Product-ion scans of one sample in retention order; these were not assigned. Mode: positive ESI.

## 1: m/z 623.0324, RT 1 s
**Dominant** 540.0056 623.0322
**Major** 477.9877
**Minor** 393.9704 415.9699 455.9868 475.9927 558.0131
**Trace** 331.9559 413.9730

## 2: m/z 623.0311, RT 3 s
**Dominant** 540.0057 623.0306
**Major** 558.0148
**Minor** 331.9516 393.9717 415.9728 455.9857 475.9909 477.9915 541.0095

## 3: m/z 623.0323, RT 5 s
**Dominant** 540.0060 623.0325
**Minor** 393.9716 413.9800 455.9854 475.9936 477.9888 558.0124
**Trace** 331.9544 415.9747

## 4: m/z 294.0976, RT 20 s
**Dominant** 124.0383 294.0968
**Major** 125.0588 141.0536
**Minor** 101.0242 123.0532 129.0161 139.0379 153.0538 210.0793

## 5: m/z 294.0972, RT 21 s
**Dominant** 124.0385 141.0536 294.0968
**Major** 125.0587
**Minor** 97.0642 129.0179 139.0379 153.0528 210.0741
**Trace** 68.9971

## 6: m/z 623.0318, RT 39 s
**Dominant** 540.0060 623.0335
**Minor** 393.9690 413.9775 415.9739 455.9876 475.9906 477.9868 558.0182
**Trace** 541.0076

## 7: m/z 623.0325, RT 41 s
**Dominant** 540.0048 623.0336
**Major** 477.9918 558.0162
**Minor** 393.9727 413.9752 415.9728 455.9881 475.9947 541.0073

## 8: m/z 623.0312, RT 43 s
**Dominant** 540.0068 623.0338
**Major** 477.9906
**Minor** 331.9534 393.9720 415.9692 455.9901 475.9917 541.0081 558.0140

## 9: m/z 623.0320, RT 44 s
**Dominant** 540.0065 623.0309
**Major** 477.9894
**Minor** 393.9751 413.9782 455.9925 475.9943 541.0093 558.0162
**Trace** 395.9664

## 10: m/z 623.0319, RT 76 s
**Dominant** 540.0048 623.0332
**Minor** 331.9536 393.9705 413.9780 415.9763 475.9930 477.9878 541.0097 558.0171

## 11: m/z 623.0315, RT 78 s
**Dominant** 540.0073 623.0327
**Major** 477.9905
**Minor** 393.9701 413.9782 415.9732 455.9875 475.9917 558.0186
**Trace** 541.0109

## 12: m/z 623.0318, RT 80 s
**Dominant** 540.0045 623.0334
**Minor** 331.9537 393.9708 415.9690 455.9893 475.9966 477.9890 558.0204
**Trace** 351.9607

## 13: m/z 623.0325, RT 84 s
**Dominant** 540.0047 623.0314
**Major** 477.9882
**Minor** 393.9685 415.9725 455.9922 475.9965 558.0134
**Trace** 413.9756 541.0112

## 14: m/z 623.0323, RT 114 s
**Dominant** 540.0038 623.0316
**Minor** 393.9696 413.9762 415.9742 455.9858 475.9906 477.9892 541.0070 558.0182

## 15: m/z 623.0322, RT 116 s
**Dominant** 540.0051 623.0308
**Major** 477.9872 558.0143
**Minor** 393.9692 413.9772 415.9748 455.9855 475.9948 541.0104

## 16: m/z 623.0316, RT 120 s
**Dominant** 540.0051 623.0318
**Major** 477.9873 558.0163
**Minor** 289.9377 331.9560 393.9682 415.9715 455.9863 475.9944

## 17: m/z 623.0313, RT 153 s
**Dominant** 540.0052 623.0326
**Major** 477.9882
**Minor** 393.9692 413.9755 415.9761 455.9873 475.9946 541.0128 558.0157

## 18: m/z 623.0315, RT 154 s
**Dominant** 540.0063 623.0336
**Major** 477.9897
**Minor** 393.9711 475.9933 558.0168
**Trace** 413.9749 415.9700 455.9883 541.0047

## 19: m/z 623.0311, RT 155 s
**Dominant** 540.0063 623.0327
**Major** 477.9892 558.0179
**Minor** 393.9710 415.9727 455.9903 475.9920
**Trace** 351.9614 413.9779

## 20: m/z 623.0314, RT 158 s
**Dominant** 540.0071 623.0326
**Minor** 393.9724 413.9734 415.9717 455.9833 475.9939 477.9881 558.0135
**Trace** 541.0059

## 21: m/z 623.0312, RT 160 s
**Dominant** 540.0062 623.0318
**Major** 477.9888
**Minor** 331.9561 393.9714 413.9760 415.9738 455.9869 475.9913 558.0195

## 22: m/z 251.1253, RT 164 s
**Dominant** 207.0642
**Minor** 123.0801 161.0586 189.0547 208.0637
**Trace** 97.0639 134.0349 162.0682 167.0346 249.0752

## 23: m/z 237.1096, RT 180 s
**Dominant** 191.0698
**Minor** 151.0381 192.0739 235.0967
**Trace** 135.0792 176.0458 217.0866

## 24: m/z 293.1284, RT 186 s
**Dominant** 236.0552
**Major** 293.1253
**Minor** 237.0599

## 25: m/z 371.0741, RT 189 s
**Dominant** 228.0763
**Major** 200.0804
**Minor** 173.0713 209.0427 229.0809
**Trace** 107.0832 109.0631 115.0508 209.0814 276.9962

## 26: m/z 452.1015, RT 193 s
**Dominant** 250.0165 450.2396
**Major** 296.0226
**Minor** 151.0383 209.0438 304.0811
**Trace** 251.0194 255.0392 297.0267 437.0984

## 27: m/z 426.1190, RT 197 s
**Dominant** 276.0866
**Major** 426.1183
**Minor** 277.0902
**Trace** 237.1059 295.1505

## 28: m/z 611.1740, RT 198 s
**Dominant** 136.0607
**Minor** 137.0565 323.1425 325.1618 444.0931
**Trace** 195.0969 209.0763 251.0902 311.1418 341.1584

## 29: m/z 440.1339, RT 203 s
**Dominant** 293.0777
**Major** 290.1014 425.0981
**Minor** 275.0677 291.1073 329.0397 440.1328
**Trace** 123.0410 193.0846 311.0285

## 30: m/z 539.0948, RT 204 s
**Dominant** 281.0421
**Major** 259.0598
**Minor** 282.0438
**Trace** 217.0486 260.0588 279.1217 281.1342 333.0251 334.0306

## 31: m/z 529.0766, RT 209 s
**Dominant** 445.0550
**Major** 417.0607 427.0451 487.0671
**Minor** 418.0648 428.0464 446.0555 459.0717 488.0703
**Trace** 472.0375

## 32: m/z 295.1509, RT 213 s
**Dominant** 175.0751
**Minor** 123.0795 145.0635 146.0239 176.0788 219.0654
**Trace** 177.0639 233.0810 237.1075 295.1535

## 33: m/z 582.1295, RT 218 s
**Dominant** 136.0607
**Minor** 137.0572 397.0367
**Trace** 193.0814 209.0764 267.1218 279.1236 301.0146 309.1289 339.1469

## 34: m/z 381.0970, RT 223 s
**Dominant** 217.0502 381.0974
**Minor** 133.0282 165.0552 209.0454 218.0526 229.0503 307.0945
**Trace** 191.0346 325.1053

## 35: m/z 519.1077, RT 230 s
**Dominant** 301.0176
**Major** 445.0695
**Minor** 270.0878 298.0159 302.0201 315.0323 342.0414 427.0590 446.0698
**Trace** 219.0661

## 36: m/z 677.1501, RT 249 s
**Dominant** 209.0443
**Minor** 313.0344 407.0745 435.0702 463.0653
**Trace** 210.0487 285.0793 391.2446 436.0734 449.0859

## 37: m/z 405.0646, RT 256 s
**Dominant** 327.0331
**Major** 329.0481
**Minor** 111.0793 123.0809 301.0163 328.0355
**Trace** 141.0536 221.1141 302.0281 311.0436

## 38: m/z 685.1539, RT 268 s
**Dominant** 355.0784
**Major** 325.0672 356.0818
**Minor** 195.0977 294.0486 353.0632
**Trace** 123.0415 137.0564 197.0787 326.0726

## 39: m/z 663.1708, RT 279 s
**Dominant** 209.0441
**Major** 287.0917 299.0547
**Minor** 210.0479 272.0672
**Trace** 151.0379 271.0597 273.0719 288.0930 331.0803

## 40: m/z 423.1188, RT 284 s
**Dominant** 153.0772
**Major** 124.0745 138.0540 152.0702
**Trace** 93.0571 109.0515 154.0813 174.1151 216.0413 270.0388

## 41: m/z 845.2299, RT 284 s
**Dominant** 423.1186
**Major** 153.0773
**Minor** 152.0696 424.1233
**Trace** 123.0383 124.0750 154.0806 270.0405 425.1257

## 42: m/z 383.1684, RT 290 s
**Dominant** 298.1450
**Minor** 123.0777 153.0788 218.0794 255.1249 283.1172 299.1485
**Trace** 164.0759 192.0696 282.1104

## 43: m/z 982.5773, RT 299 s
**Dominant** 841.4928
**Major** 355.1984 454.2653 667.3767 837.4836 842.4929
**Minor** 282.1777 668.3768 752.4307 838.4863

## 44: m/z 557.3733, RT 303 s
**Dominant** 557.3737
**Trace** 97.0646 123.0421 123.0792 137.0571 181.0849 195.0990 197.0759 417.2138 539.3590

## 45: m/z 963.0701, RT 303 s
**Dominant** 816.4999
**Major** 440.2498 653.3652 738.4118 817.5046 823.4622
**Minor** 296.1966 355.1990 654.3632 824.4683

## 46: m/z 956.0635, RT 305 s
**Dominant** 802.4829
**Major** 355.1975 440.2530 653.3613 738.4114 803.4883
**Minor** 282.1806 454.2683 523.3215 823.4627

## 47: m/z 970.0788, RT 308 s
**Dominant** 816.4976
**Major** 355.1984 454.2663 667.3789 752.4343 817.5032 837.4846
**Minor** 296.1963 455.2694 838.4853

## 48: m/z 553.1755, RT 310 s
**Dominant** 233.0126
**Major** 217.9893 219.9869 235.0099 238.0748
**Minor** 203.1060 218.9958 237.0673 313.0760 315.0748

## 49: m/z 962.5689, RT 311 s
**Dominant** 454.2674 802.4835
**Major** 355.1967 667.3741 752.4312 803.4839
**Minor** 270.1422 282.1796 455.2706 837.4902

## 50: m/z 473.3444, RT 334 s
**Dominant** 473.3468
**Trace** 97.0651 123.0812 137.0948 193.0828 207.0968 209.0767 225.0764 267.1190 341.1535

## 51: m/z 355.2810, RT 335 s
**Dominant** 355.2824
**Minor** 139.0744
**Trace** 95.0872 107.0856 109.0997 123.0796 137.0570 137.0944 209.0783 223.0973

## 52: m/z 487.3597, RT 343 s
**Dominant** 487.3601
**Trace** 81.0682 123.0407 124.0830 149.1302 165.0866 181.0863 197.0795 209.0780 221.1169

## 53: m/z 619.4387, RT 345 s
**Dominant** 619.4388
**Minor** 540.0108
**Trace** 123.0404 181.0821 237.1077 388.2457 393.9677 455.9865 477.9868 558.0113

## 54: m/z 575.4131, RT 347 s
**Dominant** 575.4111
**Minor** 329.1589
**Trace** 99.0442 123.0390 181.0850 197.0780 223.0943 235.1289 255.1185 573.4125

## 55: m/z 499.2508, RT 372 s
**Dominant** 123.0416 181.0817 223.0942 237.1102 251.1238 255.1213 295.1520
**Major** 137.0563 195.0982 235.1278

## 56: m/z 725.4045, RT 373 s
**Dominant** 287.0901
**Major** 123.0404 247.0606 272.0665 299.0544
**Minor** 181.0818 197.0770 288.0938 331.0777 445.3117

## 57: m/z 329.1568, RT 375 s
**Dominant** 272.0673
**Major** 299.0546
**Minor** 228.0406 229.0497 243.0635 257.0438 273.0710 284.0311 287.0912
**Trace** 271.0597

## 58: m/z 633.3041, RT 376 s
**Dominant** 325.0684 371.0738
**Minor** 294.0502 326.0716 353.0636 372.0761 633.3027
**Trace** 123.0413 197.0777 329.1556

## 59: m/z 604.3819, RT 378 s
**Dominant** 602.3666 604.3810
**Trace** 123.0394 209.0760 329.1607 546.3018 548.3138

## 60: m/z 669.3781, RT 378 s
**Dominant** 271.0600
**Minor** 123.0419 137.0565 195.1003 209.0444 209.0781 237.1115 272.0644 295.1529 417.1680

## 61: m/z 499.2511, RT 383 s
**Dominant** 123.0400 255.1204
**Major** 179.0671 181.0839 193.0822 195.0986 197.0788 237.1082 251.1266 295.1482

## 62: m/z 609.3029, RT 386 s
**Dominant** 325.0674 371.0729
**Minor** 123.0407 294.0497 326.0723 353.0609 372.0770 609.3052
**Trace** 137.0561 209.0785

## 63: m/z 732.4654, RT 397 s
**Dominant** 732.4651
**Trace** 123.0414 137.0574 197.0766 602.3292 670.4341 674.3884 676.4029 677.4059 730.4501

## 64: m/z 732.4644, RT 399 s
**Dominant** 730.4495 732.4645
**Trace** 123.0422 137.0558 255.1176 329.1557 674.3864 676.4013

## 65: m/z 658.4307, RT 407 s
**Dominant** 658.4287
**Minor** 123.0407 137.0575 197.0780 209.0791 237.1091 255.1209 292.1553 486.2828 598.4099

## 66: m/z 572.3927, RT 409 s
**Dominant** 572.3920
**Minor** 123.0404 202.1222 248.1280 266.1369 400.2461 460.2662 512.3727
**Trace** 137.0566 288.1200

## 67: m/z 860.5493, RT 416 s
**Dominant** 860.5492
**Trace** 123.0416 181.0808 195.0963 223.0930 237.1090 253.1039 804.4905 805.4893 858.5336

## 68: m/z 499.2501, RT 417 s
**Dominant** 123.0404 181.0818
**Major** 137.0573 197.0795 209.0773 237.1114 253.1025 253.1415 255.1198 295.1505

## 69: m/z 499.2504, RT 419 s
**Dominant** 123.0409 137.0562 181.0827 237.1084
**Major** 193.0819 195.0994 197.0764 223.0937 253.1055 255.1181

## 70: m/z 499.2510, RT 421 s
**Dominant** 123.0415
**Major** 137.0565 181.0828 193.0837 195.0979 197.0786 209.0779 237.1083 253.1026 295.1517

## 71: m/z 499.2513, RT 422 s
**Dominant** 123.0413 181.0833 195.0981 237.1099
**Major** 137.0564 197.0780 223.0937 251.1259 255.1210 295.1508

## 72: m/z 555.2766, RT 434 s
**Dominant** 123.0408
**Major** 181.0828 195.0991 209.0773 237.1096 251.1271 295.1489
**Minor** 255.1197 295.1171 553.2988

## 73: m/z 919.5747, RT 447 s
**Dominant** 919.5748
**Trace** 123.0423 181.0825 195.0983 197.0775 209.0765 267.1176 325.1606 487.2176 863.5170

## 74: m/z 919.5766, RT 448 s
**Dominant** 919.5762
**Trace** 123.0401 137.0550 181.0837 255.1191 499.2629 863.5121 864.5216 916.6089 917.6147

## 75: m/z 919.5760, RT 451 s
**Dominant** 919.5748
**Trace** 123.0411 181.0804 195.0988 223.0892 253.1068 255.1227 327.1779 916.6097 917.6141

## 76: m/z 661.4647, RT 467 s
**Dominant** 661.4633
**Major** 225.0750
**Minor** 329.1576 489.3180 601.4415 658.5029 659.5037
**Trace** 123.0409 181.0829 549.3381

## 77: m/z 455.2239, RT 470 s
**Dominant** 123.0405 209.0774
**Major** 121.0609 137.0573 181.0840 193.0816 237.1107 267.1216 325.1627 455.2274

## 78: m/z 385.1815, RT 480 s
**Dominant** 123.0405 255.1180
**Major** 121.0606 137.0552 181.0823 183.0620 197.0766
**Minor** 179.0669 237.1090 256.1204

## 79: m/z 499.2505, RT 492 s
**Dominant** 123.0407 255.1203
**Major** 137.0569 181.0816 193.0827 197.0771 223.0930 237.1112 295.1509 497.2359

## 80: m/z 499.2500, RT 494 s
**Dominant** 123.0407 181.0830
**Major** 137.0560 179.0657 195.0978 209.0776 223.0924 237.1062 253.1060 255.1211

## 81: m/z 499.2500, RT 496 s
**Dominant** 123.0413 181.0830
**Major** 137.0564 179.0688 195.0988 197.0757 237.1074 255.1209
**Minor** 138.0644 209.0766

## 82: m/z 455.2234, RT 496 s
**Dominant** 123.0410
**Major** 137.0561 181.0829 209.0761 223.0957 237.1053 267.1189 325.1645 453.2120 455.2299

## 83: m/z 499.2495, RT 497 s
**Dominant** 123.0416
**Major** 137.0561 179.1037 181.0828 195.0952 197.0783 237.1073 255.1191 295.1511
**Minor** 223.0921

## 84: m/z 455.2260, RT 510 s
**Dominant** 123.0396 209.0791
**Major** 137.0566 165.0497 177.0884 179.0654 193.0833 223.0957 295.1508 455.2270

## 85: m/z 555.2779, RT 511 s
**Dominant** 123.0411
**Major** 137.0558 177.0889 181.0846 193.0836 209.0774 237.1069 253.1046 311.1446 553.4780

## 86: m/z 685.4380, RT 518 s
**Dominant** 685.4379

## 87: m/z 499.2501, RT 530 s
**Dominant** 123.0412 181.0832
**Major** 137.0564 193.0821 195.0972 237.1089 251.1252 255.1211 295.1504 309.1654

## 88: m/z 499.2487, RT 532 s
**Dominant** 123.0393 181.0818
**Major** 137.0550 179.0662 193.0828 195.0963 237.1082 255.1215 295.1496
**Minor** 209.0780

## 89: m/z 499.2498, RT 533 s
**Dominant** 123.0409 181.0830
**Major** 137.0562 193.0829 195.0978 197.0777 223.0923 237.1068 253.1023 255.1197

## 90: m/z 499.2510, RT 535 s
**Dominant** 181.0819
**Major** 123.0400 137.0575 195.0984 197.0812 223.0941 237.1094
**Minor** 179.1028 255.1212 295.1535

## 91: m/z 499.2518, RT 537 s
**Dominant** 123.0414 237.1105
**Major** 181.0840 193.0822 195.1000 197.0785 223.0941 235.1302 255.1194 295.1535

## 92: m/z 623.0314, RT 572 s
**Dominant** 540.0065 623.0333
**Minor** 393.9698 415.9713 475.9908 477.9864 558.0165
**Trace** 351.9666 413.9769 455.9872

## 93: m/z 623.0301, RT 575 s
**Dominant** 540.0062 623.0339
**Major** 477.9918 558.0161
**Minor** 393.9693 413.9762 415.9702 455.9868 475.9965 541.0151

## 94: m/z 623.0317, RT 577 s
**Dominant** 540.0041 623.0295
**Major** 477.9893
**Minor** 331.9524 393.9699 415.9727 455.9840 475.9939 558.0134
**Trace** 541.0004

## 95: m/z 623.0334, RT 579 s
**Dominant** 540.0073 623.0308
**Minor** 393.9726 455.9855 475.9953 477.9914 541.0128 558.0170
**Trace** 331.9499 415.9691

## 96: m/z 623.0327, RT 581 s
**Dominant** 540.0049 623.0336
**Major** 477.9876
**Minor** 393.9703 455.9877 475.9935 558.0162
**Trace** 331.9546 413.9792 541.0095

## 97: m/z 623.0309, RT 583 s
**Dominant** 540.0043 623.0314
**Minor** 393.9698 413.9734 455.9906 475.9928 477.9883 558.0128
**Trace** 457.9803 541.0120

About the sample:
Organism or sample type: Pseudogymnoascus pannorum
Mass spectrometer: impact HD
Preparation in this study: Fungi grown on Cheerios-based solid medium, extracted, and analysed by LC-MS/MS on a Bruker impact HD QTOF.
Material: fungal culture extract
Medium: Cheerios-based medium
Title: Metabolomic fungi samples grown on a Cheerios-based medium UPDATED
